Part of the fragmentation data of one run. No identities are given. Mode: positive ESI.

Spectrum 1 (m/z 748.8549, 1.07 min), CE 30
90.977(45)
158.964(48)
204.956(8)
226.953(100)
227.955(2)
272.946(72)
273.946(9)
340.933(9)
341.932(1)
362.923(1)
408.919(3)

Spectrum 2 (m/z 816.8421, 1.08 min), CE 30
90.977(30)
106.951(1)
158.964(32)
204.958(5)
226.953(100)
227.954(2)
242.925(1)
272.946(56)
273.945(6)
340.932(10)
341.933(1)
362.928(2)
408.919(4)

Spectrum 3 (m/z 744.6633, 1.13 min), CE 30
80.948(100)
82.946(30)
96.922(53)
98.919(19)
112.896(24)
114.893(11)
198.862(10)
256.821(30)
258.816(17)
302.829(15)
318.805(11)
360.785(10)
466.752(14)
526.709(11)

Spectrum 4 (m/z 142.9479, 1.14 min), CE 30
54.122(24)
55.434(23)
72.841(26)
113.033(23)
124.938(100)
142.949(60)

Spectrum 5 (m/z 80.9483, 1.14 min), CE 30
62.383(1)
80.948(100)

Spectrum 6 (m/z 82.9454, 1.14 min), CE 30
62.416(1)
71.032(3)
72.715(1)
82.946(100)

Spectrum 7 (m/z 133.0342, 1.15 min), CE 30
62.526(100)
72.423(92)
82.380(84)
99.192(84)

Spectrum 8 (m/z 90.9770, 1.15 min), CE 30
51.306(46)
56.671(46)
67.414(52)
71.273(100)
73.085(56)

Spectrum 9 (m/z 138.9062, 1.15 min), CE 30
56.628(2)
63.867(2)
70.670(8)
80.948(100)
97.731(4)
123.492(2)

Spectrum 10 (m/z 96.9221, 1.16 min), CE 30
50.447(3)
52.715(3)
70.683(12)
73.406(4)
89.910(4)
96.922(100)

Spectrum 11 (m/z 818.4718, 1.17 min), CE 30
80.948(55)
82.945(19)
96.922(100)
98.919(40)
112.896(47)
114.894(24)
256.820(12)
272.796(28)
274.789(16)
302.828(13)
304.828(14)
362.785(12)
478.702(12)
480.694(12)

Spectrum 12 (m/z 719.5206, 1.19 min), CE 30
80.948(100)
82.946(30)
96.922(78)
98.919(26)
112.896(45)
114.893(23)
191.041(39)
196.865(15)
254.822(25)
302.829(44)
304.828(24)
318.805(19)
320.800(16)
446.770(17)

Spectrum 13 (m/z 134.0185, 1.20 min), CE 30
72.081(13)
74.025(100)
88.040(68)
90.092(14)

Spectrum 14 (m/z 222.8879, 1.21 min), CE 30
96.922(8)
164.029(4)
164.930(100)

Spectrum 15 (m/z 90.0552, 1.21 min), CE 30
70.066(5)
72.081(100)
82.056(3)
90.056(51)

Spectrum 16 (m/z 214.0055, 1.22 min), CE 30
80.948(1)
96.922(4)
98.919(2)
124.938(3)
141.001(2)
158.027(1)
159.995(1)
195.996(2)
214.006(100)

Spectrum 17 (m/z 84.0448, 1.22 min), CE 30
55.055(1)
56.050(39)
57.035(1)
84.045(100)

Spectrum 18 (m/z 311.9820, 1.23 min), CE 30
80.949(3)
164.930(100)
191.041(8)
192.024(9)
214.006(21)

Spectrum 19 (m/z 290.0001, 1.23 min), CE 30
62.983(4)
124.937(5)
142.949(71)
164.029(3)
164.930(1)
169.985(26)
174.013(12)
174.997(5)
186.911(1)
191.041(15)
192.024(100)
193.027(3)
229.979(4)

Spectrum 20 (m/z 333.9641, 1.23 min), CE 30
142.949(5)
164.930(64)
180.904(2)
186.911(2)
214.005(100)
215.009(3)
315.956(5)
333.965(6)

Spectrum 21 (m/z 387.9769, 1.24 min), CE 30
124.938(2)
142.949(71)
164.930(4)
169.985(15)
174.014(3)
180.904(2)
191.041(15)
192.024(100)
193.027(3)
196.879(2)
206.057(2)
214.006(19)
271.965(9)
289.947(2)

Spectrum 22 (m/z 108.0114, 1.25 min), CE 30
53.040(23)
79.055(34)
80.050(100)
81.034(76)

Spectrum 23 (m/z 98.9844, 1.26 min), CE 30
80.975(3)
98.985(100)

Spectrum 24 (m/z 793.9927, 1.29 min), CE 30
164.929(17)
266.878(38)
338.898(19)
358.929(30)
368.011(26)
380.908(17)
447.973(16)
469.955(19)
470.960(38)
492.940(100)
562.004(37)
631.033(31)
674.039(34)
696.023(51)

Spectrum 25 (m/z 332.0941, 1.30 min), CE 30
132.989(7)
143.033(11)
164.930(13)
170.042(9)
180.904(19)
212.054(15)
214.007(29)
234.074(7)
252.085(24)
272.075(8)
296.076(44)
314.084(100)
315.089(7)
332.092(92)

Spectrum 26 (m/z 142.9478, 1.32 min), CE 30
88.116(26)
100.979(25)
124.938(100)

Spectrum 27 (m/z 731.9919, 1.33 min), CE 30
164.930(19)
266.878(51)
338.898(22)
358.929(24)
368.011(40)
380.909(22)
449.930(23)
469.955(19)
470.960(29)
492.940(100)
541.982(16)
631.033(38)
674.034(15)
696.022(31)

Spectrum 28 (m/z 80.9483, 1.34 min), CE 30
53.039(3)
54.035(2)
65.027(1)
65.995(2)
79.055(3)
80.948(100)

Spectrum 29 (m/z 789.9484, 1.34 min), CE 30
69.914(18)
80.948(15)
164.930(26)
266.877(18)
358.929(16)
368.011(14)
470.959(24)
492.941(90)
514.917(16)
562.002(15)
631.030(27)
674.034(14)
696.021(100)
697.012(17)

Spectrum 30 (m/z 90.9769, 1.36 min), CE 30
55.055(37)
70.066(13)
72.082(100)
73.066(49)

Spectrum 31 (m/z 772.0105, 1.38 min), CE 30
222.915(12)
244.894(33)
318.933(11)
350.995(21)
358.929(85)
425.991(10)
447.971(28)
448.973(12)
452.944(10)
470.951(100)
562.004(83)
631.035(10)
674.039(83)
675.034(13)

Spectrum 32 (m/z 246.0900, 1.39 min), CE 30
60.082(39)
67.043(3)
70.066(4)
84.045(7)
88.040(3)
125.017(22)
129.102(3)
134.045(10)
143.028(100)
144.031(3)
184.091(8)
202.100(99)
203.104(4)
246.090(27)

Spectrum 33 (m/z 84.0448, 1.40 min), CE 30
55.055(1)
56.050(22)
57.035(1)
84.045(100)

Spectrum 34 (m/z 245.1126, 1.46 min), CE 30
70.066(100)
71.069(2)
84.081(3)
112.051(25)
113.055(2)
142.948(2)
148.060(3)
226.968(2)
245.113(28)

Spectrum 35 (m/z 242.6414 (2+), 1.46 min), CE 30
84.081(25)
88.040(100)
134.045(53)
153.613(52)
176.123(17)
185.128(83)
197.644(23)
234.128(22)
240.170(44)
242.642(94)
306.216(40)
334.214(29)
351.239(40)
369.247(44)

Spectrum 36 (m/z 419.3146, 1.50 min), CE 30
57.071(45)
71.086(100)
72.090(1)
85.102(51)
149.023(81)
150.027(4)
154.835(1)
164.930(4)
167.033(3)
192.024(6)
200.974(7)
302.924(2)
320.931(4)
321.067(3)

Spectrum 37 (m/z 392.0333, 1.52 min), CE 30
102.055(1)
124.938(100)
142.949(7)
149.023(4)
180.026(2)
256.981(6)
290.085(19)
291.085(1)
374.023(25)
375.026(1)
392.033(21)

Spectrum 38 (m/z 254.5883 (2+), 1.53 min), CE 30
76.022(19)
80.948(43)
84.045(43)
90.977(11)
110.061(20)
130.050(41)
156.065(100)
161.097(45)
162.022(21)
173.092(11)
179.049(34)
232.074(14)
233.060(25)
308.090(20)

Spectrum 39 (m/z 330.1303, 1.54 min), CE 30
62.983(6)
86.097(9)
93.038(3)
98.985(24)
104.108(100)
117.074(3)
118.086(3)
147.065(4)
184.072(73)
185.076(3)
201.031(5)
212.976(23)
312.120(10)
330.132(14)

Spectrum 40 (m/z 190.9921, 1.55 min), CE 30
57.071(28)
59.050(9)
62.983(29)
88.040(19)
93.038(21)
100.022(11)
105.001(7)
127.095(10)
135.083(11)
146.027(100)
147.003(7)
162.013(11)
177.957(12)
190.993(75)

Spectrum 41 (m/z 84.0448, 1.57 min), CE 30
55.055(4)
56.050(21)
57.035(1)
84.045(100)

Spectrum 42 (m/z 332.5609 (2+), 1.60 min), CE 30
97.029(14)
106.029(2)
123.056(100)
124.059(5)
136.062(76)
137.067(3)
216.027(1)
232.084(5)
330.059(1)
348.071(11)
349.071(1)
428.035(6)

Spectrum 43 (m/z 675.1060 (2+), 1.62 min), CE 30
97.029(12)
136.062(100)
200.933(31)
232.084(31)
250.093(42)
296.953(47)
314.962(29)
348.069(17)
428.033(97)
429.044(11)
450.019(97)
451.026(10)
524.057(17)
564.054(9)

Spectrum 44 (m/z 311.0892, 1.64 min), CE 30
76.022(40)
78.018(100)
84.045(24)
118.013(11)
130.050(27)
146.007(16)
162.022(15)
163.025(8)
164.017(80)
165.020(9)
179.048(9)
181.042(49)
182.048(6)
235.053(19)

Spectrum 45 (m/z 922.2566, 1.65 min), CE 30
76.022(8)
84.045(1)
130.050(2)
162.022(14)
179.049(81)
180.052(2)
215.048(1)
233.059(22)
245.058(2)
290.081(2)
291.062(3)
308.089(100)
309.092(6)

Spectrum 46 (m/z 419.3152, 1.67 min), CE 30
57.071(44)
71.086(100)
76.022(3)
85.102(59)
127.149(3)
149.023(87)
150.027(3)
158.057(3)
162.022(4)
167.033(3)
175.118(8)
179.049(8)
233.060(4)
273.117(4)

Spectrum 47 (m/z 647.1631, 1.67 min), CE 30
76.023(21)
130.050(9)
131.045(6)
162.022(35)
179.049(100)
180.052(7)
193.027(12)
211.038(13)
233.059(28)
245.058(5)
256.093(6)
308.090(38)
309.093(5)
322.073(10)

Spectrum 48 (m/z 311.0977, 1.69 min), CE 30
76.022(41)
78.018(100)
84.045(24)
118.013(12)
130.050(28)
146.007(17)
162.022(16)
163.025(9)
164.017(81)
165.020(10)
179.048(10)
181.042(51)
182.048(7)
235.053(20)

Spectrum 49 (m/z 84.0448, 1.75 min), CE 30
55.055(2)
56.050(22)
57.035(1)
84.045(100)

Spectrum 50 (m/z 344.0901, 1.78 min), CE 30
197.039(1)
223.054(1)
225.071(1)
241.065(1)
269.058(9)
270.061(1)
280.076(1)
298.087(1)
326.079(19)
327.082(2)
344.088(100)

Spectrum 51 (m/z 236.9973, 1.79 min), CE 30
62.983(8)
70.066(2)
90.977(1)
103.013(22)
131.008(6)
132.988(100)
133.991(2)
147.003(11)
156.988(3)
174.997(3)
176.977(2)
190.993(1)
218.987(2)
237.000(20)

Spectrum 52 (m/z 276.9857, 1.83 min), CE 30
84.045(18)
84.961(48)
124.992(68)
130.051(48)
143.001(84)
147.077(32)
158.996(33)
161.011(62)
186.992(24)
201.087(16)
205.003(34)
223.013(44)
231.045(56)
235.170(100)

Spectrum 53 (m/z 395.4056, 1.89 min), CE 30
55.019(33)
57.071(80)
71.086(97)
75.026(39)
77.006(46)
85.102(94)
97.029(81)
117.074(59)
340.819(75)
354.831(35)
368.816(49)
381.820(100)

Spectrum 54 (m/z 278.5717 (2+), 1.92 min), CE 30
57.071(15)
76.040(20)
84.045(100)
130.050(73)
149.023(54)
177.033(19)
214.018(29)
223.076(24)
231.045(16)
235.019(14)
251.068(17)
257.075(12)
261.186(10)
298.053(13)

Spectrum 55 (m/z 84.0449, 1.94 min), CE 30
55.055(1)
56.050(34)
84.045(100)

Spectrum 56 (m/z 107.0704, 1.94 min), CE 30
60.045(79)
70.066(41)
79.055(48)
80.050(100)
91.055(40)

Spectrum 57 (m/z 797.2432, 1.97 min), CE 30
136.062(1)
152.032(100)
153.036(3)
272.750(1)
278.073(1)
281.073(13)
444.760(1)
544.395(1)
678.220(2)
688.418(1)

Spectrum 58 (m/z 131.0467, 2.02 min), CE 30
56.040(2)
60.926(2)
84.045(100)
85.048(11)

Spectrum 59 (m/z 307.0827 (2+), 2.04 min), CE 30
76.040(26)
84.045(96)
130.049(100)
140.017(6)
162.022(9)
177.033(30)
179.049(24)
209.005(8)
211.020(9)
231.045(40)
235.019(20)
243.044(12)
257.075(12)
355.072(16)

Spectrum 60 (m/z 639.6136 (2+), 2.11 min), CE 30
130.050(13)
152.057(14)
177.033(24)
209.006(15)
211.020(15)
231.044(71)
235.019(23)
288.062(18)
289.020(21)
355.072(100)
361.002(15)
409.083(31)
484.122(16)
538.125(19)

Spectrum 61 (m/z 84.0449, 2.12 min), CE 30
55.055(1)
56.050(24)
84.045(100)

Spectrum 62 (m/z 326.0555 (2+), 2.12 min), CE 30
69.951(16)
84.046(30)
98.984(100)
130.049(28)
174.993(23)
181.061(17)
233.026(16)
239.026(21)
257.078(34)
261.535(19)
294.541(20)
344.020(24)
362.032(16)
378.015(20)

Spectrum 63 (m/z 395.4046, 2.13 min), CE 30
57.071(93)
61.011(34)
71.086(100)
75.026(56)
77.006(45)
85.102(65)
93.037(42)
105.074(28)
117.074(55)
175.226(28)
206.057(44)
261.010(25)
340.819(76)
381.827(60)

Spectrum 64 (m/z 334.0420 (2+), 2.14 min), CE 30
76.040(37)
84.045(100)
130.049(94)
142.032(49)
145.061(15)
162.022(17)
170.028(31)
211.070(16)
231.044(54)
258.982(16)
270.985(14)
288.067(28)
359.997(37)
362.012(17)

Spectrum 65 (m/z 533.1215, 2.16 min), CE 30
136.062(3)
152.033(15)
170.042(46)
215.016(21)
344.058(100)
345.065(8)

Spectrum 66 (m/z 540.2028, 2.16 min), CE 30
69.071(1)
86.097(100)
87.101(2)
106.050(1)
201.123(2)
219.135(43)
220.138(2)
231.041(2)
232.047(1)
233.039(1)

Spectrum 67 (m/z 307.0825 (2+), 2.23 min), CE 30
76.040(21)
84.045(85)
130.050(100)
148.060(11)
162.022(23)
177.033(27)
179.049(33)
209.005(8)
231.045(32)
233.060(11)
235.019(17)
243.044(9)
257.075(9)
355.072(13)

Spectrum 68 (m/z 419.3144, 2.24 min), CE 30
53.946(1)
57.071(48)
69.071(1)
71.086(100)
72.089(2)
85.102(56)
86.105(2)
127.148(1)
149.023(81)
150.027(4)
167.035(4)
209.914(1)
270.998(2)
394.036(2)

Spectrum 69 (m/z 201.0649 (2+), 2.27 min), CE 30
56.050(32)
74.025(28)
84.045(2)
102.055(9)
136.062(100)
137.065(4)
151.029(2)
164.057(3)
165.054(2)
192.552(14)
193.053(2)
300.074(11)
301.078(2)
310.100(3)

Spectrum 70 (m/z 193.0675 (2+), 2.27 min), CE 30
56.050(46)
61.012(4)
88.022(21)
89.940(3)
115.021(3)
134.027(3)
136.062(100)
137.066(4)
161.027(3)
164.057(3)
170.065(83)
170.567(14)
236.079(4)
284.080(20)

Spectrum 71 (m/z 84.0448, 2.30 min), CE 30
55.055(2)
56.050(21)
84.045(100)

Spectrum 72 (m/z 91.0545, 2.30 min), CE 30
55.935(2)
65.040(15)
72.082(20)
72.938(5)
73.085(2)
91.055(100)

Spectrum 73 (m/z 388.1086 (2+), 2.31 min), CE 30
74.006(27)
76.040(30)
84.045(47)
127.039(19)
130.049(100)
134.028(23)
136.062(86)
137.066(14)
177.033(37)
208.060(17)
231.044(28)
243.044(23)
355.071(24)
386.101(20)

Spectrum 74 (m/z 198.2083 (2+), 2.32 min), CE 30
58.066(95)
70.266(15)
74.097(39)
83.086(7)
97.734(9)
100.076(8)
140.144(100)
152.071(31)
153.067(11)
181.049(19)
198.209(21)
256.275(85)
257.279(9)
282.289(12)

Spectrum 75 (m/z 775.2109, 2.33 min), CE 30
130.049(27)
164.071(19)
177.033(100)
194.082(17)
231.045(59)
235.023(16)
238.073(30)
243.045(25)
245.058(13)
256.080(19)
271.018(12)
288.067(12)
355.072(30)
421.089(22)

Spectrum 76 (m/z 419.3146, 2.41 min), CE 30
57.071(45)
68.083(1)
71.086(100)
72.089(3)
81.034(1)
85.102(54)
127.148(2)
149.023(78)
150.027(3)
167.035(4)
186.836(1)
264.243(1)
379.895(1)

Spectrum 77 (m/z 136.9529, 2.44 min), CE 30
50.003(24)
91.055(100)
117.154(23)
118.942(24)
119.050(30)

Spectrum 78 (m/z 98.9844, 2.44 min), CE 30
55.055(1)
61.992(1)
69.034(1)
70.066(1)
71.050(4)
72.045(1)
81.071(2)
83.014(1)
98.985(100)

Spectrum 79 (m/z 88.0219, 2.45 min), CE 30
56.050(4)
68.050(3)
69.071(5)
70.066(100)
71.014(2)
72.999(9)

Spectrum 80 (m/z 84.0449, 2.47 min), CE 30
55.055(2)
56.050(19)
57.034(1)
71.017(1)
71.952(1)
84.045(100)

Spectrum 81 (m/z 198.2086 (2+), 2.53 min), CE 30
58.066(77)
69.071(5)
74.097(29)
95.086(5)
100.076(9)
121.101(5)
140.144(100)
141.147(7)
143.155(6)
163.048(6)
198.209(21)
256.275(75)
257.279(12)
282.289(13)

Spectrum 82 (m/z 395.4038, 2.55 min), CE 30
57.071(100)
61.011(33)
67.028(34)
71.086(77)
75.027(75)
85.102(75)
86.097(88)
113.075(35)
117.074(78)
132.102(84)
259.850(34)
340.819(85)
368.816(74)
381.820(57)

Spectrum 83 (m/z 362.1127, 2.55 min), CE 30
86.097(49)
132.102(13)
158.027(18)
201.069(13)
215.085(20)
226.112(88)
232.027(100)
250.038(11)
258.102(23)
271.112(12)
289.123(13)
299.105(11)
316.121(13)
317.115(40)

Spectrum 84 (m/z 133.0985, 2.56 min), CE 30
62.090(3)
63.984(4)
69.071(6)
82.110(4)
86.097(100)
87.101(15)
105.050(3)
124.871(4)

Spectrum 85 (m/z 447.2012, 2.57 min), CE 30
86.097(27)
132.102(10)
144.969(9)
158.027(21)
174.022(8)
201.069(18)
215.084(27)
226.112(98)
258.103(32)
271.112(11)
289.123(15)
299.105(9)
316.121(13)
317.115(100)

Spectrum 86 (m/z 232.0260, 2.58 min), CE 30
69.071(5)
72.938(2)
84.081(3)
86.097(100)
87.101(3)
101.964(2)
141.001(2)
158.027(3)
186.020(3)
188.036(15)
189.021(2)
204.031(5)
206.048(3)
232.028(8)

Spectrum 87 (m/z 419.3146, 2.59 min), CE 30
57.071(40)
71.086(100)
72.090(3)
85.102(47)
86.097(3)
103.123(1)
127.148(2)
132.102(2)
149.023(77)
150.027(4)
158.973(1)
167.033(3)
259.211(1)
316.127(1)

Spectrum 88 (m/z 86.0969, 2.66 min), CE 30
55.009(2)
56.050(6)
57.058(17)
58.066(8)
67.055(3)
69.071(91)
86.097(100)

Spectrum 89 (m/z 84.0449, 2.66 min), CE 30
55.055(2)
56.050(20)
71.952(1)
84.045(100)

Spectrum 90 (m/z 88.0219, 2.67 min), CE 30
56.051(3)
60.045(2)
68.050(3)
69.071(4)
70.066(100)
72.999(8)

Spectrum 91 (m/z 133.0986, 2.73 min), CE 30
70.042(19)
74.106(4)
86.097(100)
87.101(14)

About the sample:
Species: Homo sapiens
Mass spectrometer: Agilent 6545 QTOF
Preparation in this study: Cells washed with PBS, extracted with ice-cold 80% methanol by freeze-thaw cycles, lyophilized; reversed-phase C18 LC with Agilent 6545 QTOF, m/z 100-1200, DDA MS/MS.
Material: breast cancer cells
Strain: MDA-MB-231
Genotype: control (empty vector)
Extract: 80% methanol
This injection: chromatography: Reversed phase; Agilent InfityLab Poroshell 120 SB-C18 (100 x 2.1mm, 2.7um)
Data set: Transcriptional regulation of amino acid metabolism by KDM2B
